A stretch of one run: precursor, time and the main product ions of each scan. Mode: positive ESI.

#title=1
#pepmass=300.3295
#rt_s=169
|m/z|norm. int.|
|-----|-----|
|140.146|548|
|160.940|716|
|162.973|674|
|191.020|558|
|199.029|579|
|205.100|558|
|215.204|569|
|219.096|905|
|220.066|579|
|220.102|800|
|229.078|642|
|230.224|653|
|236.167|1000|
|237.178|558|
|240.990|821|
|257.249|926|
|285.093|569|
|292.261|642|

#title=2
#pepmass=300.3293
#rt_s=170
|m/z|norm. int.|
|-----|-----|
|128.146|524|
|140.142|962|
|141.147|533|
|162.971|828|
|163.060|571|
|194.985|609|
|196.142|467|
|209.150|1000|
|215.120|467|
|219.099|724|
|220.937|543|
|221.114|495|
|222.011|505|
|236.176|486|
|261.057|467|
|264.240|609|
|291.761|543|
|298.314|533|

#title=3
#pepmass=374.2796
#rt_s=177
|m/z|norm. int.|
|-----|-----|
|153.064|579|
|166.070|1000|
|181.089|632|
|187.053|566|
|192.092|697|
|220.078|882|
|229.071|895|
|244.114|724|
|253.024|592|
|253.166|697|
|258.117|671|
|272.142|632|
|290.142|592|
|305.022|868|
|342.188|895|
|364.193|645|
|371.180|895|
|372.150|592|

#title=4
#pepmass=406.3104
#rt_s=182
|m/z|norm. int.|
|-----|-----|
|97.004|185|
|109.097|193|
|121.100|185|
|124.079|247|
|161.092|290|
|162.126|208|
|206.933|216|
|227.145|328|
|252.186|197|
|259.144|201|
|312.889|236|
|339.076|193|
|372.232|413|
|374.215|378|
|388.231|332|
|390.244|1000|
|391.249|405|
|403.207|197|

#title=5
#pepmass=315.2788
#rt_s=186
|m/z|norm. int.|
|-----|-----|
|105.065|592|
|123.114|619|
|162.976|513|
|181.065|592|
|182.931|684|
|190.078|802|
|192.039|724|
|205.051|881|
|235.128|552|
|247.095|698|
|249.142|579|
|251.184|619|
|253.993|619|
|277.046|566|
|280.165|552|
|300.103|513|
|313.175|802|
|313.206|1000|

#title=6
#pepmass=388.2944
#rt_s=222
|m/z|norm. int.|
|-----|-----|
|97.010|381|
|152.051|381|
|156.093|418|
|159.078|395|
|161.094|978|
|172.108|388|
|181.098|388|
|187.144|366|
|190.068|343|
|194.103|463|
|224.115|373|
|243.100|358|
|275.143|366|
|311.216|343|
|323.225|373|
|341.059|448|
|342.186|530|
|374.211|1000|

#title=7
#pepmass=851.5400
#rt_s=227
|m/z|norm. int.|
|-----|-----|
|191.027|88|
|307.039|76|
|334.127|84|
|381.127|82|
|422.193|76|
|437.192|1000|
|437.253|84|
|438.196|156|
|439.196|222|
|455.168|78|
|474.665|106|
|582.878|92|
|726.337|86|
|783.714|80|
|807.976|156|
|808.062|82|
|808.786|80|
|808.990|88|

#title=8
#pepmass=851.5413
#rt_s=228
|m/z|norm. int.|
|-----|-----|
|107.970|74|
|243.096|67|
|307.786|71|
|335.215|79|
|435.181|70|
|437.194|1000|
|438.191|387|
|439.213|105|
|440.200|71|
|473.945|68|
|560.826|62|
|694.430|77|
|702.366|83|
|705.428|67|
|763.765|74|
|771.948|73|
|772.241|79|
|807.993|193|

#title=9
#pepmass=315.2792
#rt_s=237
|m/z|norm. int.|
|-----|-----|
|92.058|628|
|130.067|605|
|138.064|523|
|140.070|512|
|156.085|639|
|199.142|512|
|203.062|535|
|239.165|489|
|249.150|1000|
|255.933|675|
|257.122|663|
|267.161|639|
|268.164|570|
|274.239|547|
|293.083|709|
|295.189|512|
|313.205|779|
|313.329|639|

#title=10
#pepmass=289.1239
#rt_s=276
|m/z|norm. int.|
|-----|-----|
|135.010|77|
|144.106|87|
|160.134|181|
|183.071|79|
|224.919|87|
|230.957|79|
|237.159|91|
|247.098|75|
|247.179|91|
|249.173|79|
|253.097|1000|
|254.103|81|
|255.094|161|
|265.075|91|
|266.974|87|
|285.099|96|
|286.310|83|
|287.177|83|

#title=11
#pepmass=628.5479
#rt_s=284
|m/z|norm. int.|
|-----|-----|
|183.144|800|
|226.963|600|
|231.115|615|
|258.882|569|
|276.931|708|
|280.919|692|
|282.024|554|
|288.922|631|
|291.190|692|
|303.155|615|
|346.155|646|
|354.087|770|
|377.858|584|
|379.279|815|
|408.826|631|
|412.912|646|
|413.263|1000|
|528.197|584|

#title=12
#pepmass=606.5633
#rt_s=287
|m/z|norm. int.|
|-----|-----|
|196.133|63|
|215.088|69|
|250.181|1000|
|251.185|177|
|252.186|73|
|305.882|70|
|363.260|328|
|364.262|79|
|365.273|59|
|375.040|55|
|375.857|69|
|476.345|221|
|477.350|96|
|521.928|63|
|541.271|57|
|587.806|63|
|589.435|69|
|597.582|65|

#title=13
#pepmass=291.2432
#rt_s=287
|m/z|norm. int.|
|-----|-----|
|137.132|392|
|140.105|451|
|144.104|392|
|145.102|363|
|149.021|500|
|160.134|1000|
|174.133|461|
|192.959|451|
|199.055|412|
|211.991|372|
|220.935|451|
|247.130|490|
|255.095|343|
|273.222|872|
|274.220|333|
|289.121|696|
|289.148|392|

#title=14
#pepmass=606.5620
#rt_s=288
|m/z|norm. int.|
|-----|-----|
|93.066|51|
|109.100|101|
|149.012|51|
|188.059|62|
|222.184|76|
|250.180|1000|
|251.185|258|
|281.042|57|
|363.265|532|
|364.264|244|
|364.300|55|
|365.296|51|
|374.793|61|
|393.055|53|
|476.345|336|
|477.352|99|
|589.423|81|
|590.429|77|

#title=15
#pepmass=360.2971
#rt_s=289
|m/z|norm. int.|
|-----|-----|
|97.010|1000|
|114.039|971|
|129.073|750|
|140.060|691|
|141.131|720|
|151.059|735|
|167.072|706|
|171.113|779|
|180.089|706|
|181.089|912|
|185.126|647|
|259.048|632|
|263.161|647|
|282.051|868|
|288.916|779|
|322.707|765|
|328.212|632|
|340.165|706|

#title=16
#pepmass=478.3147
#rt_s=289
|m/z|norm. int.|
|-----|-----|
|104.105|462|
|162.010|472|
|191.070|396|
|194.941|434|
|205.083|472|
|223.194|377|
|227.073|359|
|250.187|434|
|250.211|377|
|289.072|368|
|294.067|377|
|361.937|387|
|363.252|434|
|364.271|368|
|409.840|547|
|456.186|481|
|471.507|566|
|476.352|1000|

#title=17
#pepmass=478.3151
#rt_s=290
|m/z|norm. int.|
|-----|-----|
|126.971|323|
|142.081|301|
|223.192|286|
|250.178|1000|
|251.180|459|
|336.071|293|
|344.954|316|
|348.935|301|
|359.938|339|
|377.239|308|
|418.096|316|
|419.134|376|
|432.116|301|
|435.116|339|
|475.787|301|
|476.342|451|
|476.390|745|
|478.321|609|

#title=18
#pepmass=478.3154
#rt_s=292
|m/z|norm. int.|
|-----|-----|
|51.021|347|
|250.177|740|
|251.189|323|
|257.961|410|
|275.119|362|
|309.169|370|
|319.236|362|
|322.712|488|
|330.090|402|
|363.272|323|
|366.023|465|
|383.843|449|
|402.178|402|
|414.252|457|
|439.190|355|
|455.142|339|
|476.353|1000|
|476.790|362|

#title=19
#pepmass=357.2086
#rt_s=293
|m/z|norm. int.|
|-----|-----|
|112.023|651|
|131.081|603|
|134.952|603|
|135.001|730|
|137.099|603|
|152.059|1000|
|173.098|619|
|208.819|778|
|230.091|952|
|241.055|587|
|274.117|889|
|288.919|698|
|289.181|714|
|298.947|667|
|319.226|571|
|328.209|587|
|343.828|556|

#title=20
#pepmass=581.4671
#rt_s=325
|m/z|norm. int.|
|-----|-----|
|237.923|823|
|243.939|645|
|259.115|661|
|267.179|710|
|289.925|839|
|295.160|678|
|295.183|839|
|311.250|710|
|315.011|839|
|327.210|904|
|357.208|613|
|417.119|823|
|445.046|597|
|467.496|807|
|493.960|791|
|496.893|758|
|541.959|629|
|561.294|1000|

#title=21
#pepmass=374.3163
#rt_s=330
|m/z|norm. int.|
|-----|-----|
|96.093|717|
|133.978|489|
|162.139|435|
|166.065|848|
|216.069|554|
|232.108|435|
|238.983|424|
|239.235|478|
|240.110|566|
|266.152|717|
|290.193|587|
|307.090|413|
|309.098|424|
|331.174|435|
|334.096|435|
|335.195|478|
|342.223|1000|
|372.200|435|

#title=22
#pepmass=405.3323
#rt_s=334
|m/z|norm. int.|
|-----|-----|
|149.033|480|
|149.145|307|
|195.930|323|
|212.069|441|
|236.167|394|
|274.149|346|
|291.985|331|
|316.008|394|
|343.152|410|
|343.222|291|
|347.081|339|
|348.295|362|
|348.651|339|
|363.202|315|
|375.062|354|
|402.241|339|
|403.171|331|
|403.238|1000|

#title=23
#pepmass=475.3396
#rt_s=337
|m/z|norm. int.|
|-----|-----|
|202.084|516|
|230.148|527|
|240.098|1000|
|261.076|473|
|270.992|409|
|285.153|473|
|288.943|656|
|299.170|398|
|303.228|774|
|312.213|613|
|367.924|581|
|370.183|527|
|377.207|463|
|402.792|409|
|410.964|538|
|424.782|506|
|438.067|452|
|473.203|430|

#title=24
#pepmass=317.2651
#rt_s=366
|m/z|norm. int.|
|-----|-----|
|104.062|125|
|104.076|176|
|159.079|125|
|161.098|154|
|179.102|112|
|183.062|138|
|191.143|125|
|218.862|119|
|219.098|115|
|228.207|128|
|230.059|167|
|239.191|138|
|288.158|125|
|289.253|135|
|315.105|228|
|315.148|122|
|315.226|1000|
|315.342|202|

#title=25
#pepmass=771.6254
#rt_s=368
|m/z|norm. int.|
|-----|-----|
|158.965|786|
|220.933|732|
|293.233|893|
|355.130|768|
|391.118|714|
|526.307|732|
|636.205|714|
|638.244|786|
|638.833|910|
|659.074|1000|
|666.570|875|
|686.731|732|
|702.950|714|
|703.716|929|
|705.094|768|
|711.895|732|
|726.496|786|
|767.469|947|

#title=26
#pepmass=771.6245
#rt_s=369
|m/z|norm. int.|
|-----|-----|
|148.002|936|
|193.124|714|
|247.204|635|
|248.218|968|
|360.966|714|
|371.151|683|
|487.194|746|
|646.562|1000|
|652.765|857|
|664.681|651|
|685.361|794|
|689.044|1000|
|699.347|746|
|718.297|651|
|751.515|683|
|767.537|809|
|768.464|841|
|768.541|683|

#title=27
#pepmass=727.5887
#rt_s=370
|m/z|norm. int.|
|-----|-----|
|55.067|639|
|263.163|836|
|265.104|639|
|269.957|689|
|327.929|689|
|363.239|672|
|371.163|639|
|410.939|689|
|440.246|656|
|516.931|639|
|554.843|803|
|603.797|1000|
|629.273|787|
|636.738|689|
|641.358|672|
|649.054|672|
|660.031|672|
|724.396|672|

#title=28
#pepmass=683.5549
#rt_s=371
|m/z|norm. int.|
|-----|-----|
|127.038|671|
|176.150|589|
|219.112|644|
|266.989|507|
|301.140|479|
|311.671|493|
|312.986|630|
|368.137|548|
|391.804|575|
|403.234|507|
|429.932|493|
|555.687|521|
|597.316|630|
|598.844|562|
|607.122|493|
|654.566|644|
|663.409|534|
|683.555|1000|

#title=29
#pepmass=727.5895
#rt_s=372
|m/z|norm. int.|
|-----|-----|
|133.042|929|
|177.041|804|
|185.076|875|
|208.136|840|
|226.950|840|
|278.026|840|
|375.111|804|
|399.120|857|
|479.855|804|
|601.325|857|
|612.768|875|
|652.775|875|
|654.816|804|
|658.804|786|
|696.518|911|
|706.940|804|
|723.510|1000|
|724.438|875|

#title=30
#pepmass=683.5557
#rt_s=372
|m/z|norm. int.|
|-----|-----|
|129.991|402|
|132.093|510|
|199.132|422|
|215.092|382|
|259.114|1000|
|330.963|422|
|383.388|549|
|390.261|461|
|434.831|559|
|436.854|422|
|456.902|431|
|533.173|510|
|577.322|451|
|593.204|451|
|597.330|392|
|609.935|431|
|668.657|471|
|683.558|853|

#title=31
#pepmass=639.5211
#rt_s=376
|m/z|norm. int.|
|-----|-----|
|172.067|729|
|200.097|932|
|215.145|1000|
|244.132|695|
|249.213|779|
|303.127|695|
|358.385|949|
|359.224|763|
|459.215|695|
|476.266|746|
|504.332|712|
|514.202|712|
|542.787|763|
|557.166|695|
|608.368|814|
|611.765|763|
|618.422|779|
|637.478|1000|

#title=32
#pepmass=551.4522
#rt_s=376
|m/z|norm. int.|
|-----|-----|
|156.072|613|
|199.094|600|
|224.196|525|
|226.949|488|
|231.111|663|
|249.113|550|
|271.148|513|
|281.882|538|
|286.337|625|
|301.137|625|
|333.201|500|
|387.212|500|
|452.498|800|
|465.250|1000|
|484.812|563|
|508.981|575|
|513.404|550|
|525.294|563|

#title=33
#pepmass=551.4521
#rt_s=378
|m/z|norm. int.|
|-----|-----|
|155.066|381|
|171.063|681|
|186.087|389|
|199.099|389|
|215.087|416|
|249.110|434|
|271.154|407|
|285.059|425|
|324.920|381|
|344.198|495|
|374.826|416|
|407.999|540|
|425.225|381|
|448.772|460|
|519.006|389|
|524.989|416|
|526.997|1000|
|537.018|398|

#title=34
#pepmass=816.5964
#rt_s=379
|m/z|norm. int.|
|-----|-----|
|226.950|810|
|288.160|570|
|390.197|843|
|391.198|595|
|391.229|480|
|398.855|480|
|408.212|860|
|538.263|438|
|678.345|546|
|694.333|753|
|713.426|1000|
|720.796|446|
|724.761|397|
|759.432|703|
|765.723|413|
|770.842|446|
|773.834|471|
|806.370|446|

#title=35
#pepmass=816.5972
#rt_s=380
|m/z|norm. int.|
|-----|-----|
|202.086|331|
|288.163|222|
|315.961|178|
|377.184|222|
|390.199|1000|
|408.203|189|
|511.845|185|
|538.255|415|
|646.330|200|
|678.356|225|
|694.350|433|
|695.346|207|
|696.346|222|
|713.428|309|
|714.427|269|
|789.468|200|
|795.482|404|
|816.605|295|

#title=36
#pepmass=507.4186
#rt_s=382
|m/z|norm. int.|
|-----|-----|
|123.125|309|
|127.145|237|
|171.066|282|
|173.076|221|
|204.071|237|
|241.153|237|
|262.099|226|
|360.952|265|
|381.184|315|
|382.189|210|
|409.154|215|
|416.716|326|
|421.229|1000|
|439.116|221|
|445.944|210|
|448.190|282|
|468.244|282|
|505.330|226|

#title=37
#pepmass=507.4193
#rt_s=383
|m/z|norm. int.|
|-----|-----|
|157.043|436|
|200.099|359|
|227.123|402|
|229.082|419|
|229.863|496|
|236.965|453|
|258.170|479|
|259.124|436|
|261.941|393|
|287.155|445|
|288.925|419|
|332.039|419|
|358.276|410|
|372.936|462|
|381.191|872|
|420.106|487|
|421.224|1000|
|505.326|393|

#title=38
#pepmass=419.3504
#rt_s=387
|m/z|norm. int.|
|-----|-----|
|149.030|870|
|155.074|741|
|157.083|741|
|219.102|704|
|273.161|778|
|282.899|796|
|285.112|870|
|293.133|851|
|295.166|722|
|331.170|685|
|332.928|685|
|339.075|1000|
|341.240|796|
|355.059|944|
|373.217|704|
|376.901|722|
|384.785|704|
|387.084|778|

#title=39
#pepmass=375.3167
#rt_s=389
|m/z|norm. int.|
|-----|-----|
|100.012|782|
|186.014|782|
|192.138|1000|
|227.063|891|
|229.013|1000|
|273.185|855|
|277.105|636|
|290.182|836|
|295.176|745|
|301.182|673|
|305.014|636|
|307.961|654|
|308.269|872|
|319.263|745|
|341.291|654|
|357.012|673|
|373.107|673|

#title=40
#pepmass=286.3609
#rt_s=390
|m/z|norm. int.|
|-----|-----|
|137.824|816|
|147.182|734|
|166.166|918|
|168.073|979|
|186.968|1000|
|229.881|795|
|231.174|836|
|244.069|918|
|262.076|979|
|272.746|979|
|284.298|979|
|284.332|755|

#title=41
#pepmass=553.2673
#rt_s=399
|m/z|norm. int.|
|-----|-----|
|127.035|134|
|149.041|196|
|156.098|237|
|201.074|143|
|216.926|143|
|218.076|134|
|226.951|125|
|232.097|134|
|251.123|156|
|317.196|171|
|369.362|159|
|383.193|349|
|451.286|143|
|472.978|137|
|523.811|184|
|528.984|137|
|550.360|146|
|551.353|1000|

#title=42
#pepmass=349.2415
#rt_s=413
|m/z|norm. int.|
|-----|-----|
|142.063|538|
|207.029|385|
|218.126|316|
|220.140|1000|
|221.117|470|
|252.124|351|
|252.861|359|
|260.175|325|
|261.175|316|
|282.972|547|
|292.164|333|
|301.181|393|
|307.242|325|
|314.695|393|
|323.708|342|
|332.271|316|
|347.175|436|
|347.219|325|

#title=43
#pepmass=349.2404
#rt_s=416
|m/z|norm. int.|
|-----|-----|
|113.991|427|
|139.114|472|
|216.170|438|
|224.148|472|
|261.147|472|
|274.190|551|
|277.104|629|
|290.910|607|
|296.178|415|
|305.831|415|
|309.204|1000|
|320.864|472|
|333.192|573|
|340.423|494|
|347.188|404|

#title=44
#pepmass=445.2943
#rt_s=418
|m/z|norm. int.|
|-----|-----|
|105.069|73|
|133.088|87|
|140.040|73|
|187.071|82|
|191.950|89|
|236.083|94|
|243.202|76|
|271.190|85|
|271.892|82|
|275.104|80|
|306.886|74|
|311.217|74|
|340.142|1000|
|341.146|310|
|362.856|78|
|366.961|71|
|442.269|94|
|443.334|109|

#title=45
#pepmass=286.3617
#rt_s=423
|m/z|norm. int.|
|-----|-----|
|97.068|125|
|99.924|106|
|106.085|95|
|121.097|159|
|129.066|106|
|132.982|95|
|159.976|103|
|198.927|156|
|212.050|122|
|241.084|143|
|243.094|146|
|243.186|149|
|244.268|117|
|254.128|146|
|257.234|109|
|268.294|101|
|284.290|103|
|284.331|1000|

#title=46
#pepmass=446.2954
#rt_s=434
|m/z|norm. int.|
|-----|-----|
|115.953|52|
|226.952|53|
|245.115|48|
|274.943|46|
|293.854|44|
|340.142|1000|
|341.147|203|
|367.244|52|
|369.229|71|
|384.812|77|
|405.251|47|
|407.268|58|
|430.200|47|
|442.818|52|

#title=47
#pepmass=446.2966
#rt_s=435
|m/z|norm. int.|
|-----|-----|
|159.974|71|
|167.037|81|
|199.970|74|
|226.950|84|
|229.058|71|
|283.244|84|
|313.895|78|
|340.142|1000|
|341.149|568|
|341.280|79|
|373.163|76|
|402.826|76|
|405.194|73|
|424.240|81|
|436.210|71|
|443.304|133|
|443.330|95|
|444.350|78|

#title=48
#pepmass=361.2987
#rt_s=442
|m/z|norm. int.|
|-----|-----|
|95.085|92|
|165.093|108|
|187.112|107|
|191.102|91|
|192.116|91|
|195.107|92|
|232.143|128|
|233.147|275|
|234.156|298|
|235.129|1000|
|236.128|108|
|251.156|91|
|260.179|92|
|274.189|526|
|315.194|499|
|316.197|174|
|343.225|144|
|359.149|99|

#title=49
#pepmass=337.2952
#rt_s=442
|m/z|norm. int.|
|-----|-----|
|119.076|111|
|121.063|139|
|137.097|98|
|139.114|111|
|171.029|105|
|193.117|98|
|205.201|94|
|209.117|105|
|222.156|312|
|234.119|96|
|234.155|96|
|237.147|178|
|252.213|98|
|262.150|105|
|263.160|1000|
|264.164|120|
|265.178|113|
|319.224|253|

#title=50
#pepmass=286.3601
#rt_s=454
|m/z|norm. int.|
|-----|-----|
|134.047|315|
|144.101|396|
|159.117|315|
|170.094|360|
|203.027|333|
|206.996|387|
|211.130|450|
|244.900|378|
|252.078|513|
|253.219|396|
|253.917|513|
|284.295|468|
|284.327|1000|

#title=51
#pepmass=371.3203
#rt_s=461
|m/z|norm. int.|
|-----|-----|
|123.977|893|
|144.977|715|
|154.008|750|
|158.984|786|
|162.966|946|
|191.009|750|
|231.154|804|
|263.183|732|
|270.092|875|
|278.104|821|
|281.055|875|
|296.186|768|
|298.950|768|
|299.111|768|
|326.249|1000|
|332.984|750|
|341.392|750|
|344.207|768|

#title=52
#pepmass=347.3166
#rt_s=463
|m/z|norm. int.|
|-----|-----|
|145.064|828|
|155.089|776|
|161.119|690|
|182.060|638|
|233.028|759|
|239.149|621|
|261.205|897|
|275.112|707|
|299.122|1000|
|304.265|638|
|331.848|1000|
|345.145|707|
|345.190|1000|

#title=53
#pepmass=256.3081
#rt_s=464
|m/z|norm. int.|
|-----|-----|
|148.114|661|
|151.144|840|
|155.107|661|
|166.057|786|
|171.882|697|
|173.139|840|
|174.894|714|
|196.117|750|
|202.107|982|
|213.924|714|
|223.138|679|
|236.951|1000|

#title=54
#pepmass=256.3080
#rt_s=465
|m/z|norm. int.|
|-----|-----|
|100.078|710|
|116.103|774|
|130.991|742|
|164.157|1000|
|181.127|871|
|187.058|645|
|190.996|645|
|197.933|565|
|202.874|629|
|215.923|774|
|219.210|678|
|236.124|678|
|241.129|742|
|254.161|710|
|254.225|839|
|254.247|645|

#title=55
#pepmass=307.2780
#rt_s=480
|m/z|norm. int.|
|-----|-----|
|70.939|195|
|191.113|219|
|204.982|195|
|246.895|205|
|272.895|224|
|282.110|214|
|283.871|238|
|286.923|181|
|305.067|167|
|305.101|229|
|305.159|1000|

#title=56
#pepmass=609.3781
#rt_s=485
|m/z|norm. int.|
|-----|-----|
|231.096|608|
|238.143|892|
|398.815|635|
|435.201|635|
|457.167|635|
|463.259|689|
|475.208|756|
|478.227|1000|
|489.772|729|
|495.904|621|
|501.216|851|
|503.255|851|
|515.268|824|
|523.240|689|
|549.240|905|
|551.264|675|
|592.263|919|
|594.311|621|

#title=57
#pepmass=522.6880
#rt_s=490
|m/z|norm. int.|
|-----|-----|
|184.886|816|
|217.117|775|
|229.119|878|
|256.963|734|
|282.009|1000|
|284.112|775|
|320.238|734|
|388.247|734|
|412.760|775|
|436.950|796|
|489.560|857|
|498.480|857|
|500.691|796|
|501.689|755|
|520.121|796|
|520.594|755|
|520.780|755|
|521.134|734|

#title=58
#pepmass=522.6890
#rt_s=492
|m/z|norm. int.|
|-----|-----|
|184.887|660|
|236.892|736|
|251.099|849|
|270.320|755|
|320.868|887|
|329.690|1000|
|387.024|660|
|445.990|755|
|446.797|679|
|479.210|849|
|480.326|812|
|480.789|660|
|503.303|774|
|517.800|849|
|520.326|830|

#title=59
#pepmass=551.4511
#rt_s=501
|m/z|norm. int.|
|-----|-----|
|107.965|867|
|126.944|850|
|140.045|1000|
|200.976|733|
|240.149|750|
|257.088|683|
|264.919|667|
|268.165|750|
|273.131|833|
|294.240|767|
|326.191|683|
|334.244|700|
|389.354|883|
|426.204|783|
|427.904|716|
|437.279|700|
|462.188|700|
|520.399|767|

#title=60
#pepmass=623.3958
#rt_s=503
|m/z|norm. int.|
|-----|-----|
|199.087|298|
|219.104|286|
|265.169|292|
|273.141|373|
|319.231|286|
|430.927|298|
|458.256|298|
|476.210|696|
|526.253|298|
|531.241|665|
|535.250|304|
|549.252|286|
|550.254|640|
|551.264|1000|
|559.228|385|
|620.176|366|
|621.257|286|
|621.416|429|

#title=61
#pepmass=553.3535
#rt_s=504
|m/z|norm. int.|
|-----|-----|
|121.065|286|
|139.072|310|
|161.096|274|
|191.920|238|
|211.087|274|
|226.952|434|
|229.119|244|
|248.903|226|
|328.835|292|
|343.848|226|
|362.148|262|
|392.935|304|
|419.184|226|
|442.283|268|
|456.070|232|
|468.116|232|
|551.361|1000|
|551.628|256|

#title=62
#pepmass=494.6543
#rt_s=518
|m/z|norm. int.|
|-----|-----|
|109.990|461|
|158.966|449|
|220.937|674|
|226.957|1000|
|242.294|461|
|249.188|438|
|271.977|472|
|278.036|472|
|353.077|461|
|448.235|449|
|453.344|404|
|455.313|506|
|463.458|607|
|490.237|506|
|491.140|404|
|491.286|528|
|492.131|427|
|492.301|461|

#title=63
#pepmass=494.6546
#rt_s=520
|m/z|norm. int.|
|-----|-----|
|139.109|371|
|158.964|339|
|186.014|387|
|188.096|484|
|226.952|726|
|252.873|387|
|266.073|323|
|283.173|395|
|288.925|1000|
|289.924|314|
|360.868|387|
|362.926|379|
|375.202|339|
|439.231|331|
|463.283|331|
|481.290|411|
|481.324|314|
|491.303|573|

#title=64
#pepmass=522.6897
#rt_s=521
|m/z|norm. int.|
|-----|-----|
|177.115|666|
|200.110|635|
|265.956|889|
|267.858|587|
|270.309|889|
|365.910|683|
|407.251|857|
|407.830|651|
|448.135|809|
|449.965|603|
|452.163|603|
|455.248|651|
|481.364|603|
|486.793|698|
|503.772|651|
|504.376|1000|
|519.368|651|
|520.570|587|

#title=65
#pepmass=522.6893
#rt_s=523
|m/z|norm. int.|
|-----|-----|
|184.890|944|
|211.133|906|
|254.874|887|
|288.137|868|
|324.869|792|
|337.025|944|
|343.146|717|
|346.913|774|
|350.015|792|
|405.050|698|
|434.229|717|
|437.261|755|
|443.358|755|
|482.325|811|
|483.300|1000|
|513.989|811|
|519.368|792|
|520.239|963|

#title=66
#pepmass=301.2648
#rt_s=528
|m/z|norm. int.|
|-----|-----|
|107.057|278|
|112.041|196|
|112.123|239|
|190.901|201|
|202.191|225|
|239.234|182|
|240.243|230|
|242.242|201|
|243.256|196|
|245.234|191|
|257.249|488|
|258.253|1000|
|260.259|206|
|276.267|239|
|287.139|239|
|299.217|364|
|299.283|206|
|299.310|225|

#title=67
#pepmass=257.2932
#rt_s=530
|m/z|norm. int.|
|-----|-----|
|90.065|438|
|103.076|730|
|117.094|1000|
|129.094|358|
|131.105|365|
|133.088|708|
|145.119|416|
|159.141|402|
|165.158|358|
|187.167|533|
|188.148|453|
|195.137|372|
|195.175|372|
|199.152|343|
|201.180|745|
|218.983|402|
|229.921|431|
|237.222|599|

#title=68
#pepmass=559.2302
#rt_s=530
|m/z|norm. int.|
|-----|-----|
|155.069|71|
|223.063|71|
|225.062|67|
|269.996|58|
|279.116|57|
|288.943|61|
|292.260|84|
|295.081|83|
|301.212|1000|
|302.214|385|
|355.079|67|
|388.252|78|
|435.102|60|
|439.342|62|
|492.391|60|
|506.870|64|
|513.369|70|
|557.392|61|

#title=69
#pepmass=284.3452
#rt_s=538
|m/z|norm. int.|
|-----|-----|
|109.097|639|
|116.104|672|
|154.018|688|
|166.169|721|
|170.990|721|
|201.165|853|
|209.137|656|
|210.191|1000|
|247.245|770|
|268.262|590|

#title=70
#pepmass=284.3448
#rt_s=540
|m/z|norm. int.|
|-----|-----|
|97.098|644|
|109.099|796|
|125.098|729|
|137.140|729|
|143.105|678|
|148.992|830|
|149.132|661|
|157.045|678|
|160.045|763|
|163.149|780|
|181.156|763|
|199.020|678|
|228.231|661|
|231.968|711|
|247.241|1000|
|261.069|763|
|265.214|678|
|267.253|695|

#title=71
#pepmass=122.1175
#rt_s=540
|m/z|norm. int.|
|-----|-----|
|92.045|375|
|93.054|317|
|94.065|883|
|98.960|350|
|103.950|325|
|106.064|758|
|107.071|1000|
|108.073|367|
|119.955|317|

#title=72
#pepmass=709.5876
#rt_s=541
|m/z|norm. int.|
|-----|-----|
|206.083|583|
|230.192|708|
|317.080|555|
|362.921|514|
|376.801|528|
|379.968|639|
|404.911|528|
|415.271|666|
|424.130|555|
|427.333|625|
|441.250|541|
|442.877|653|
|568.744|514|
|644.167|653|
|665.431|763|
|706.500|1000|
|706.544|597|
|707.772|666|

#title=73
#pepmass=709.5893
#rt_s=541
|m/z|norm. int.|
|-----|-----|
|198.978|361|
|242.124|303|
|301.214|295|
|323.136|287|
|329.831|312|
|394.128|369|
|429.219|394|
|456.333|312|
|474.384|303|
|496.218|377|
|589.054|344|
|637.025|385|
|641.820|402|
|642.338|369|
|655.382|402|
|705.528|328|
|706.526|1000|
|707.380|418|

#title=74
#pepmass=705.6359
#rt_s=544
|m/z|norm. int.|
|-----|-----|
|158.966|657|
|168.019|371|
|226.949|600|
|227.954|400|
|248.159|448|
|280.881|552|
|300.972|419|
|363.926|457|
|369.073|457|
|430.910|1000|
|431.919|400|
|435.035|409|
|486.470|429|
|503.318|429|
|550.787|419|
|600.497|409|
|702.396|438|
|703.496|391|

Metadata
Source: Cyanobacteria
Mass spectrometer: maXis
Preparation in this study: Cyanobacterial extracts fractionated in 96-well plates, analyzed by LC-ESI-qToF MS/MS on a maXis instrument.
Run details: method: LC-ESI-qToF MS/MS, maXis
Project: Cyanobacteria
Accession: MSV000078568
